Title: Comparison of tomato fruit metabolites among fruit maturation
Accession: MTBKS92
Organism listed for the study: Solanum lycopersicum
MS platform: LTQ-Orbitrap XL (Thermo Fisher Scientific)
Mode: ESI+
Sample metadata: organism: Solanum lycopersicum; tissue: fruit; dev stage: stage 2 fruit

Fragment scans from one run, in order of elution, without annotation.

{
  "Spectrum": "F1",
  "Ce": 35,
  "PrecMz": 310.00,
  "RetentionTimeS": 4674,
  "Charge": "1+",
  "mz": [281.89,291.78,292.80],
  "intensity": [25,100,19]
}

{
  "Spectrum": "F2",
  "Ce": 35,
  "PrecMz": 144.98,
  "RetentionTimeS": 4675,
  "mz": [144.47,145.47],
  "intensity": [100,5]
}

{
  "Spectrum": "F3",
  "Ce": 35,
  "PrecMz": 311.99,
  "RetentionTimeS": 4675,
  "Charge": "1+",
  "mz": [270.08,270.74,293.85],
  "intensity": [71,100,26]
}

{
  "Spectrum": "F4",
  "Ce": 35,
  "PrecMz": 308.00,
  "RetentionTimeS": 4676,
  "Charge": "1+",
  "mz": [243.80,272.32,279.82,280.86,283.87,289.89,290.91],
  "intensity": [22,76,79,84,56,100,61]
}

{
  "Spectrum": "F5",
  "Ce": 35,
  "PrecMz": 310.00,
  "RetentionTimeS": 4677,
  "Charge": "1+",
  "mz": [149.88,163.85,221.80,282.69,291.88,292.78],
  "intensity": [20,15,46,19,100,38]
}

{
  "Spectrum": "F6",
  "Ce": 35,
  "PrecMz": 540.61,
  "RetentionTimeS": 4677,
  "mz": [522.71,534.63],
  "intensity": [5,100]
}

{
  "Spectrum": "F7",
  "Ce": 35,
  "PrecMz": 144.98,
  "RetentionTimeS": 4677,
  "mz": [144.48],
  "intensity": [100]
}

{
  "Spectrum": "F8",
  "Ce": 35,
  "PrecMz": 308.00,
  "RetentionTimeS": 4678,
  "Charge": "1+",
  "mz": [233.93,243.77,249.72,266.04,279.76,280.71,287.06,287.91,289.77,307.60],
  "intensity": [1,1,1,1,1,1,1,1,1,100]
}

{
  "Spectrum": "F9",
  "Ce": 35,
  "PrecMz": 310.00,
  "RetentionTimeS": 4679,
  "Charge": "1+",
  "mz": [180.00,235.90,288.86,290.01,291.85],
  "intensity": [5,17,20,9,100]
}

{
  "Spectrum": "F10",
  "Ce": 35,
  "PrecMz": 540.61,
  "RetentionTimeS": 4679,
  "mz": [522.75,534.68],
  "intensity": [5,100]
}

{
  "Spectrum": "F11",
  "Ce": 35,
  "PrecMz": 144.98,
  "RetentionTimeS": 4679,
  "mz": [144.45,145.47],
  "intensity": [100,4]
}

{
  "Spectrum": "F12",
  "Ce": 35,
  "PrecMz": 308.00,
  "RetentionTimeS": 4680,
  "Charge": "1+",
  "mz": [266.78,272.90,279.86,280.81,289.91,290.92],
  "intensity": [36,47,40,87,100,28]
}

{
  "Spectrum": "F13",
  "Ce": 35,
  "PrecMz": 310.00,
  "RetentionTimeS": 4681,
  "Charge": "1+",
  "mz": [252.91,266.98,289.13,291.91],
  "intensity": [12,8,100,84]
}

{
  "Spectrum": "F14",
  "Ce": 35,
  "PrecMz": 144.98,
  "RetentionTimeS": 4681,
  "mz": [144.45,145.41],
  "intensity": [100,5]
}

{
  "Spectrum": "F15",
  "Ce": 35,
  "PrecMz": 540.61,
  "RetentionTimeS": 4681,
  "mz": [522.86,534.62],
  "intensity": [5,100]
}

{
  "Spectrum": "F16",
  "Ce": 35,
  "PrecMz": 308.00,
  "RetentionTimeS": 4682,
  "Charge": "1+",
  "mz": [280.78,289.83,290.97],
  "intensity": [47,35,100]
}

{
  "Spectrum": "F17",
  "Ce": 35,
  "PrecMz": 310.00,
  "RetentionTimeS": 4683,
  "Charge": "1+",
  "mz": [181.80,244.90,282.02,292.99,307.80],
  "intensity": [44,44,17,100,89]
}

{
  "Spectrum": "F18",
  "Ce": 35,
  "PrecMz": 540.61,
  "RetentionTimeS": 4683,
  "mz": [522.80,534.62],
  "intensity": [6,100]
}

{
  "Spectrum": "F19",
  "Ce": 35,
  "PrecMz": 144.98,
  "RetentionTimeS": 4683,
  "mz": [144.50],
  "intensity": [100]
}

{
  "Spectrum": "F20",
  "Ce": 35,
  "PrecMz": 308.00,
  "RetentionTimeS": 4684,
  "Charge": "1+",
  "mz": [239.76,265.71,271.14,279.76,280.86,285.31,290.88],
  "intensity": [23,54,37,80,13,26,100]
}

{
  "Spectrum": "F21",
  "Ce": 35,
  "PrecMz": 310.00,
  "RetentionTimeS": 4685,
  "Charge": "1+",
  "mz": [282.00,283.88,292.14,292.79],
  "intensity": [100,19,13,16]
}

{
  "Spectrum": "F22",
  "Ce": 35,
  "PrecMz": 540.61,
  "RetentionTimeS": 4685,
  "mz": [522.76,534.57],
  "intensity": [5,100]
}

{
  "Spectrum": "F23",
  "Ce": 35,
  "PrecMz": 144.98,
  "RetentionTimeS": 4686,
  "mz": [144.50],
  "intensity": [100]
}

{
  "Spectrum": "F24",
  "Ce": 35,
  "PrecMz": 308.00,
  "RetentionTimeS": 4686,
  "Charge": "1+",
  "mz": [231.77,272.32,284.24,289.00],
  "intensity": [27,41,43,100]
}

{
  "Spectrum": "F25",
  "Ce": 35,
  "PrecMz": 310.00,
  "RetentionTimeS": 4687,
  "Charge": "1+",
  "mz": [269.22,291.77,292.95,295.32,297.29],
  "intensity": [24,100,18,56,30]
}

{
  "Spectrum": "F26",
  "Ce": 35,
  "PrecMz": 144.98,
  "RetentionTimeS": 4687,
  "mz": [144.44],
  "intensity": [100]
}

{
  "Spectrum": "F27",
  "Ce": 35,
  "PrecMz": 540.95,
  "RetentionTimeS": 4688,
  "mz": [534.65,540.84],
  "intensity": [100,4]
}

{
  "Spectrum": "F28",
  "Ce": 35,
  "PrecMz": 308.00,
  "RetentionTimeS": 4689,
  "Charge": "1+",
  "mz": [243.77,247.85,267.12,279.73,288.90,289.68,290.69],
  "intensity": [21,15,20,28,9,10,100]
}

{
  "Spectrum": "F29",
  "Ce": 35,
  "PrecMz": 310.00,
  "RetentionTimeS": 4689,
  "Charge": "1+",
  "mz": [268.73,281.85,291.78,292.68],
  "intensity": [26,22,100,12]
}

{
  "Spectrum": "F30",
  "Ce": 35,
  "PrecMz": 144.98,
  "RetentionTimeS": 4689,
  "mz": [144.42],
  "intensity": [100]
}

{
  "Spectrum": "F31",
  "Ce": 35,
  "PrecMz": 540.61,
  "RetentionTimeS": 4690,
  "mz": [522.80,534.65],
  "intensity": [4,100]
}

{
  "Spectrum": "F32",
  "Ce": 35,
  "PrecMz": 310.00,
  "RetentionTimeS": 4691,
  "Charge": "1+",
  "mz": [252.08,268.77,282.72],
  "intensity": [54,76,100]
}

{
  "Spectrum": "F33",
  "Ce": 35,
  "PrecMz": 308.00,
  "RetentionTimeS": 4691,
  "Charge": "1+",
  "mz": [243.98,265.06,273.01,287.18],
  "intensity": [85,50,23,100]
}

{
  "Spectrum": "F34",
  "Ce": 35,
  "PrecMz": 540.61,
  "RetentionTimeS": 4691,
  "mz": [522.74,534.61,535.37],
  "intensity": [5,100,5]
}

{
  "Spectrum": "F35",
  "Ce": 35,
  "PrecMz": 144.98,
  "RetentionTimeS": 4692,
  "mz": [144.45,145.47],
  "intensity": [100,5]
}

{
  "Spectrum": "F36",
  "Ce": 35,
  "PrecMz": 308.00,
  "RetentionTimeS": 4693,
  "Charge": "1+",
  "mz": [240.80,266.24,290.86],
  "intensity": [89,100,59]
}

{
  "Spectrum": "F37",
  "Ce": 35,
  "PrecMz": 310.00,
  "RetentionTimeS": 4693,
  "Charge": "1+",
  "mz": [252.18,281.83,289.70,291.88,292.95],
  "intensity": [13,14,10,100,36]
}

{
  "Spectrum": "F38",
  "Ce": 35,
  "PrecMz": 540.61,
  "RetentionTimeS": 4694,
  "mz": [522.74,534.66],
  "intensity": [5,100]
}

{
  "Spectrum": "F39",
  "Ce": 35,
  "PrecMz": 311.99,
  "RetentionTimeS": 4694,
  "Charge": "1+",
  "mz": [183.95,226.79,269.84,284.70,288.31,293.83],
  "intensity": [9,35,7,35,13,100]
}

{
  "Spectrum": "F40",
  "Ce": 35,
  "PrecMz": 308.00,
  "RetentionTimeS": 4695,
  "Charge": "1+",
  "mz": [182.99,244.73,249.84,262.00,279.95,286.87,288.02,290.34,291.13],
  "intensity": [81,20,34,7,100,68,69,76,32]
}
